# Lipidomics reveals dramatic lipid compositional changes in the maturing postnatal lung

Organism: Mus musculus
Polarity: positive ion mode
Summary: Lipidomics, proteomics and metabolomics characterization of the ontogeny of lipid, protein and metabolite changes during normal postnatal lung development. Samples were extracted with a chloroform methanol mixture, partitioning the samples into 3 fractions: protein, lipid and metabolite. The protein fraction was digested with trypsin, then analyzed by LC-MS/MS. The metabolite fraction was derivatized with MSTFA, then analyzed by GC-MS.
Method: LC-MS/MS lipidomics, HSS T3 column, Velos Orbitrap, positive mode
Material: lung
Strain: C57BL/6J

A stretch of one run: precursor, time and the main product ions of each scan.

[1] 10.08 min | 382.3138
95.9383 51
96.9418 59
103.0747 999
107.0859 59
113.1356 66
127.9939 63
180.0316 68
193.9778 60
240.9864 163
241.1730 56
258.9954 531
277.0040 90
301.0846 50
327.0049 61
343.7642 68
370.2653 73
382.3174 859

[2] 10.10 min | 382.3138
103.0667 999
175.1450 733
225.1221 59
241.0113 78
247.3099 113
272.2069 56
280.0512 103
284.3406 77
293.1075 62
319.2474 98
322.1070 140
323.0486 131
323.8748 68
327.0461 94
337.2506 479
338.0511 80
338.9554 54
340.1725 91
347.2151 76
355.8914 71
364.2838 719
365.2553 404

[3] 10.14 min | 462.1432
399.2954 62
444.2016 157
445.0916 999

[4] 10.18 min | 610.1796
149.0438 170
167.0544 57
221.0827 229
239.0932 178
281.0491 117
285.0079 328
299.0597 223
344.9738 54
355.0676 999
400.9823 100
415.0347 101
418.9923 75

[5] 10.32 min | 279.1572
123.0888 62
124.0995 109
137.1403 50
140.9315 45
148.9825 204
151.1210 57
153.0956 54
164.1194 125
167.0415 54
204.9416 999
207.1196 557
209.0960 59
219.1358 64
221.1432 74
222.1634 267
233.1234 66
236.1185 425
243.2106 133
250.9972 298
261.1436 482
262.2071 163

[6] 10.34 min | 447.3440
149.0218 42
165.0299 238
241.0602 80
297.1231 169
346.1653 137
353.1851 999
374.1971 50
389.2196 405
391.1405 441

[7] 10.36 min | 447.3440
85.0973 78
141.0354 254
148.9526 47
289.1024 388
307.1909 96
353.1687 440
354.2213 125
389.1537 999
390.2090 69
391.0852 712
392.0721 90
403.0276 63
404.0396 88
429.1942 125
430.0794 51
431.0376 688

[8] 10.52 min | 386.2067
128.8854 131
145.0628 113
147.0534 59
151.1623 59
169.0915 50
207.2027 73
216.2253 56
243.1039 47
246.2292 41
290.2664 48
297.1749 47
298.2464 52
312.1234 76
323.1844 82
325.0800 65
327.0345 120
328.1692 67
341.1925 360
341.9889 56
343.0979 52
368.2611 999
369.2210 394

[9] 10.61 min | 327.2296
135.0229 72
147.0616 81
159.1086 66
161.1107 77
163.1393 60
171.0266 44
173.1501 65
175.0810 103
185.0493 50
199.1370 96
213.0527 201
227.1805 71
231.1694 48
250.9251 378
253.2466 56
257.2199 52
267.1619 285
281.1444 164
285.1555 95
291.1433 341
299.1507 120
309.1721 999

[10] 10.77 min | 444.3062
169.1970 107
297.1000 106
339.1546 112
341.0854 163
353.1733 99
359.0050 165
368.1791 132
381.2766 430
384.1852 294
384.9672 199
385.9366 126
386.9696 165
388.1079 130
398.1785 89
399.2224 999
400.0679 176
400.8360 363
402.1265 166
412.4731 128
426.2398 604
427.2879 563
429.1539 678

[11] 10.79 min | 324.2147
162.9108 45
181.0894 54
250.1815 46
252.0000 86
264.1352 253
265.0211 59
267.9846 58
279.1614 999
280.1977 80
281.0111 109
282.9324 83
306.0598 411
307.2224 147

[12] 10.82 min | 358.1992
91.0536 86
128.9537 44
144.1007 88
149.0216 128
197.1885 186
214.9526 47
216.9477 105
234.9570 65
274.9755 42
288.0034 49
299.2199 999
316.9462 71

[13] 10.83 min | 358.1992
299.1593 247
313.1029 999
313.9334 51
339.9883 68
341.0749 116

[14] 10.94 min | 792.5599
605.5509 110
606.6703 169
607.5847 999
651.5792 98
775.6315 57

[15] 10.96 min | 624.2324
133.0856 46
147.0642 45
149.0438 487
167.0545 244
184.0724 47
221.0827 999
225.0412 946
239.0932 694
281.0484 228
295.1009 420
299.0593 444
313.1104 73
355.0677 85
359.0244 69
369.1201 147

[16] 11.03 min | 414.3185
109.0730 75
111.0791 87
123.0764 140
137.1158 164
144.9492 303
193.1986 443
211.0827 999
212.0988 155
217.1419 295
235.1701 86
253.2012 127
313.2339 63
337.2838 101
351.2091 261
355.1310 993
356.1433 276
368.6592 89
369.2915 334
369.8976 84
384.3452 62
396.3376 388
397.2625 102

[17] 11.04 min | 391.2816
71.0959 122
113.0675 329
148.9913 999
167.0791 212
261.0842 224
279.1003 945
331.1517 46
332.0779 58
333.1754 54
373.0558 78

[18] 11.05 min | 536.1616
149.0439 438
167.0544 155
221.0827 103
223.0622 92
225.0412 42
239.0933 69
281.0494 488
299.0599 999
341.0161 53
344.9743 234
359.0262 159
415.0341 385

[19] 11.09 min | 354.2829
103.0573 999
175.0947 618
255.2010 89
266.9825 69
299.1923 51
336.2133 109
337.1607 326

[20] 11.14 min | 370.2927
84.9681 163
191.1942 176
209.1368 154
281.3171 42
310.2407 50
311.1753 999
312.2187 103
325.2009 70
328.9789 71
352.2172 97
353.3319 44
355.1396 123

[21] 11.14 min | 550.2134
149.0438 431
167.0539 152
221.0827 999
225.0410 621
227.0213 43
239.0930 616
281.0489 160
295.1012 228
299.0595 329
313.1107 43
355.0670 80
369.1196 142
393.0836 287
449.1453 443

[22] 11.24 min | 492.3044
184.0011 999
399.8550 72
447.4191 122
474.2682 776
475.0876 45

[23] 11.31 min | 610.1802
149.0438 171
167.0542 67
221.0825 273
239.0931 177
281.0488 119
285.0078 411
299.0596 257
344.9741 75
355.0674 999
400.9820 104
415.0351 77
418.9923 110

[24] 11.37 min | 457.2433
257.2740 94
271.2658 124
295.0908 63
325.2027 213
327.4057 69
331.7929 136
339.0990 74
383.2968 89
387.3612 80
394.2150 72
397.2512 430
398.1596 376
399.2562 999
412.3744 302
413.0697 275
413.9606 199
414.9391 82
425.3000 622
439.3661 873
440.3275 470
441.2655 70
454.8953 61

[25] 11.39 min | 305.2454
134.9679 47
151.0671 64
163.0851 90
177.1217 58
187.1978 46
203.0461 120
207.1938 114
221.1536 139
223.1320 73
235.1398 999
236.2884 47
241.1397 45
245.1041 259
246.1220 50
249.0812 73
259.1792 121
260.9424 50
263.0652 73
264.1910 181
269.1656 158
287.1642 965
288.1746 339

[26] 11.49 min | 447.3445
136.9989 124
149.0220 176
149.8147 46
155.0097 151
252.0036 42
311.2528 79
336.0775 81
344.1875 72
345.1592 57
346.1653 300
361.0252 55
374.1972 151
389.2202 999
414.0199 42

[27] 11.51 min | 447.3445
85.1019 74
99.1049 141
141.1229 325
148.9727 41
289.1154 493
307.2472 164
312.3208 52
365.2794 70
387.1827 67
389.2438 999
390.1781 62
401.9630 55
429.1885 169
430.1578 56
431.0806 600
432.0766 90

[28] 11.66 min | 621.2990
312.2004 58
335.0695 55
361.3030 999
431.0590 68
467.3813 88
469.4621 60
485.2897 47
506.5481 56
523.2960 84
537.1580 57
539.0944 71
540.1484 67
545.1530 49
555.2347 45
561.1089 212
565.5285 45
576.9628 336
578.0802 303
595.4097 47
603.2312 625
604.3249 440
605.1251 46

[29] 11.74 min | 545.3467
175.0946 130
185.1452 160
260.2739 126
283.2068 161
329.0759 235
412.0593 143
441.2795 237
445.7172 167
451.3567 128
458.1371 127
464.5200 168
479.0386 221
485.1499 685
486.0244 298
489.2619 199
501.3258 956
502.1715 263
516.1438 145
524.1073 338
527.1677 999
528.2451 591
536.1312 213

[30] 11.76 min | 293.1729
124.1240 81
138.0252 131
153.1179 59
164.0885 154
178.1270 81
221.1210 999
233.0499 65
235.0712 72
236.1291 723
237.0518 279
247.1202 58
250.2258 469
257.1999 61
265.1971 48
275.0663 312
276.1304 156

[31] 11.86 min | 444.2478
307.1547 41
325.3472 43
384.1473 51
385.1139 48
399.1119 999
399.8718 85
400.9568 64
426.0962 155
427.3220 123

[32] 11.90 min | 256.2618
127.9747 193
140.0435 85
151.1822 47
152.1195 47
153.9943 56
156.0111 84
182.0783 192
185.0526 44
196.1204 513
197.0965 111
198.2220 70
199.1968 61
206.1003 41
211.0312 53
212.0884 94
212.9594 128
214.1567 165
220.1093 156
224.1015 69
228.2230 54
238.1720 999
239.2136 562

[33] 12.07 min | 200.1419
84.0808 134
85.0974 149
88.1249 55
112.1152 134
121.9320 143
125.1175 88
136.0143 77
139.0920 185
140.0508 416
142.0979 165
144.0026 49
158.0244 285
158.9289 462
159.9962 225
165.0211 48
172.1487 40
182.1226 999
183.0754 273
185.1906 40

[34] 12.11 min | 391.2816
113.0989 433
148.9478 999
166.9681 255
261.1263 158
279.0681 959
373.2408 94

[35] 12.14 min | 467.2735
137.1139 99
184.1149 323
211.1544 70
249.2848 67
253.2047 61
267.1951 64
313.2638 184
327.1844 186
337.3314 66
355.3195 66
394.9560 80
404.4969 143
406.3682 87
407.3053 302
408.2184 243
409.4087 383
411.1268 72
422.1788 258
423.0533 397
423.9904 177
449.2211 999
450.3242 775

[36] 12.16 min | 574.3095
168.0867 63
238.1403 64
359.7913 49
388.2571 73
389.3957 369
484.3812 59
488.9263 62
492.0697 159
507.9418 205
514.2101 67
516.4720 59
528.2485 137
529.0375 55
530.0668 128
530.9634 217
543.4176 86
548.3221 77
552.4374 116
555.9885 392
557.4106 999
558.3527 48
564.7653 78

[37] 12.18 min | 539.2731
281.1245 41
282.1239 70
283.0540 226
284.0355 43
293.2707 121
311.1849 79
385.3508 325
390.3434 42
479.1595 58
481.3453 100
495.0345 128
496.1165 59
497.1434 54
506.1474 529
521.1913 414
522.1859 999
523.0405 89

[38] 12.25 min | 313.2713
81.0812 124
91.0890 225
109.1480 79
137.0856 66
149.0521 215
201.1073 130
205.0112 999
219.2091 51
239.1606 398
240.0703 45
247.1796 45
253.1264 213
254.1479 45
255.1506 45
257.1937 129
267.1752 105
268.2746 58
271.2280 169
277.0316 58
281.1632 108
295.1263 569
296.1311 74

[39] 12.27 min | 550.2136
104.1064 759
149.0437 484
167.0544 195
184.0731 41
221.0050 49
221.0826 999
225.0412 628
239.0930 633
266.0617 80
281.0489 166
295.1012 265
299.0594 411
313.1138 54
355.0678 91
369.1189 151
434.2488 105
452.2614 61

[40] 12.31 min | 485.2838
109.0313 56
121.0628 54
126.1080 52
141.8146 55
177.9535 52
184.0717 84
215.7660 53
233.1716 48
259.7839 48
322.2002 62
380.3618 49
485.2770 999

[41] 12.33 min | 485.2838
184.1626 65
369.1547 93
400.4883 72
403.2528 73
411.3400 67
413.4243 89
419.3818 81
422.3848 77
425.1672 549
426.2181 74
427.1199 89
440.3708 152
441.0148 128
441.7410 81
442.5281 72
444.1263 136
450.3620 62
465.0001 178
467.2596 333
468.3989 999
476.3533 105
485.2819 494

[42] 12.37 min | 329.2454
121.1450 64
173.1002 83
175.0422 98
187.0699 113
201.1627 161
203.0480 55
213.1779 93
215.2169 83
227.1240 108
247.1634 82
250.8845 289
252.9446 597
255.1158 94
268.2521 315
269.1868 159
283.1457 163
284.2172 63
287.2104 59
293.1927 155
301.2551 110
311.1985 999
312.2328 157

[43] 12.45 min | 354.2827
103.0910 999
175.0897 696
255.0900 103
266.9410 67
336.4126 78
337.2187 465

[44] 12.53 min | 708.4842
121.0640 202
131.0692 113
133.0851 999
147.0795 173
149.0953 56
165.0897 237
175.0955 51
177.1109 235
184.0718 595
185.0756 124
186.0769 50
191.1050 57
209.1159 76
221.1376 48
233.1882 461
259.2028 74
277.2140 848
321.2397 65

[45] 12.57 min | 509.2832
172.9757 54
263.2688 91
299.8504 45
309.1559 114
337.2245 999
344.7853 112
361.1000 101
417.3106 145
424.1389 76
426.9233 52
435.1014 49
449.2154 130
453.1948 191
458.2192 48
464.3031 111
465.0086 197
465.9095 127
473.3502 347
476.5687 53
487.0872 71
491.2903 479
492.3077 216

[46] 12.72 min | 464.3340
119.0946 40
133.1219 56
135.1190 36
145.0629 35
159.0868 36
184.0494 36
187.1211 49
243.2798 128
267.1616 42
285.2412 38
387.2211 52
401.0730 59
404.1688 48
405.2642 47
406.2433 61
408.1732 45
419.3416 119
420.9673 85
423.1759 38
446.3911 186
447.0606 649
464.3344 999

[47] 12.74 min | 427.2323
111.0099 53
128.9388 164
269.1136 999
286.2796 125
287.1360 187
367.1101 48
382.3043 41
409.1934 117
410.1646 40

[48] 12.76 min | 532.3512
319.1071 49
375.1700 999
431.2321 794
487.2939 258

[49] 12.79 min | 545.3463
185.0615 130
186.0988 91
306.9738 100
363.0851 96
369.2202 115
410.2813 94
440.7836 102
459.3217 91
460.9618 93
464.2606 123
469.2810 119
471.1304 231
472.2394 86
482.4275 104
484.0918 160
485.1891 217
486.0026 227
501.0334 281
502.0114 183
523.3281 358
527.2702 999
528.0364 355

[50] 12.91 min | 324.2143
109.1005 103
117.0383 97
126.0585 87
128.9523 121
180.9771 162
189.1378 241
207.1476 152
223.1811 111
241.1621 324
259.1739 999
264.2046 279
277.1835 464
282.1888 103
282.9982 507
290.0469 117
300.8961 99
301.1798 191
301.2332 97
306.1671 258
309.9192 110

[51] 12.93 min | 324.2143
264.1148 212
265.2318 46
279.0490 999
282.1538 42
283.1764 360
306.0995 106

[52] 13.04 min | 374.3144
84.9663 155
86.0175 53
211.1538 55
212.2081 95
213.1971 60
313.2161 83
314.2155 619
315.2019 999
319.0564 275
329.1461 43
357.3893 40
358.1693 45

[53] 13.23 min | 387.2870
91.0355 254
95.0417 351
105.0723 274
119.0703 335
121.0100 531
131.0623 405
133.1056 335
135.0734 228
145.0694 440
159.1400 549
161.0755 333
171.1127 242
173.1160 363
175.1536 243
187.1675 309
295.1328 666
313.2162 832
328.0507 237
331.1588 296
343.1180 285
369.2332 999
370.2016 274

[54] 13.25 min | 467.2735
104.1065 379
184.0721 999
450.2949 288

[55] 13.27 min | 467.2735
104.1305 111
184.0293 270
450.2844 999

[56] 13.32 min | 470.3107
104.0511 87
183.9667 183
185.0443 79
186.0440 65
411.1692 140
450.2019 56
452.2308 999
453.2014 55

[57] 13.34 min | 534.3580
432.2789 64
433.2760 166
488.2756 152
489.2862 999
516.2410 52
517.3102 232

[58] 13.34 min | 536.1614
149.0439 463
167.0544 150
221.0829 79
223.0621 89
225.0414 44
239.0932 52
281.0493 489
299.0598 999
341.0153 55
344.9742 237
359.0262 158
415.0341 348

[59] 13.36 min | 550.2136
104.1065 999
149.0438 206
167.0543 67
221.0044 72
221.0827 318
225.0410 271
239.0150 50
239.0932 214
266.0620 109
281.0487 66
285.2409 42
299.0597 124
393.1855 40
423.1967 43
434.2484 147
450.2955 88
452.2592 102

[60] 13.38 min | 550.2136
220.9939 444
295.0976 211
369.0378 398
443.0788 328
488.2390 195
490.1994 216
491.3390 116
505.0426 48
507.1247 69
517.0547 64
532.3239 320
533.1427 999

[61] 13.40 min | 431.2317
318.8788 117
320.8597 276
343.0145 63
375.1075 999
375.8714 43
413.1233 55
416.2705 126

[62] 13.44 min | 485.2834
104.1064 123
133.0852 56
142.9168 38
176.1605 52
184.0718 156
402.1714 46
402.2096 42
477.3168 54
485.2775 999

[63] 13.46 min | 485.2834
308.9312 48
312.0854 76
313.2984 70
358.2905 61
379.7853 56
397.1796 61
402.1560 54
411.1954 83
413.1572 68
423.2216 56
425.1726 356
427.0652 71
429.1229 52
433.9005 62
440.2092 128
441.0451 115
443.2137 56
449.3097 69
454.9913 143
464.5337 60
467.3155 552
468.3669 999
